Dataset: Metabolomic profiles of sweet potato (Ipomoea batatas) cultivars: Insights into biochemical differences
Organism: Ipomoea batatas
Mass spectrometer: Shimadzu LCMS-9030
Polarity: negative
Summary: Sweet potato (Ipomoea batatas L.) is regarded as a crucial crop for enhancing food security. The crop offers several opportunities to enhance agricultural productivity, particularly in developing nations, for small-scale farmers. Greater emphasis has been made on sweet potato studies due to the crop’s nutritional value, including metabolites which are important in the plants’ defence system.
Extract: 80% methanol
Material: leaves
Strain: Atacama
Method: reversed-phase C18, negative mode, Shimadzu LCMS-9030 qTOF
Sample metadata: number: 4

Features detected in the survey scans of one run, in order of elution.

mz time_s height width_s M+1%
887.3209 202 1.2e3 5 52
579.2302 202 2.9e3 5 33
353.2233 202 1.2e3 5 -
468.1629 202 1.1e3 5 -
387.1149 203 1.0e3 4 -
511.1100 203 2.4e3 10 -
805.2058 203 4.3e3 4 44
569.2021 203 1.2e3 4 -
509.1306 203 3.7e3 6 -
417.1405 204 2.1e3 7 -
556.1674 204 1.1e3 5 -
449.0853 204 1.1e3 11 -
455.1030 204 3.6e3 5 29
427.0883 204 3.1e3 6 23
357.1189 204 2.2e3 8 29
511.1809 204 1.8e3 4 -
813.2474 204 1.3e3 3 -
510.1339 204 1.2e3 6 -
411.1273 204 2.1e3 4 -
819.2708 204 1.6e3 3 -
717.1658 205 2.3e3 4 -
460.1548 205 1.8e3 5 48
465.0779 205 1.1e3 2 -
281.0698 205 1.5e3 4 -
423.0885 205 1.3e3 1 -
477.1254 205 1.1e3 4 -
515.1398 205 1.9e3 3 -
385.1152 205 1.5e3 4 -
510.1339 205 1.2e3 6 -
346.1148 205 1.2e3 4 -
377.0558 205 3.2e3 4 18
409.0761 205 2.9e3 4 -
696.1875 205 2.4e3 4 46
511.1462 205 1.6e3 4 -
545.1484 206 2.0e3 4 -
718.1692 206 1.0e3 4 -
683.1801 206 2.0e3 3 -
411.0036 206 1.2e3 3 -
423.0931 206 1.4e3 17 -
501.1313 206 1.0e3 5 -
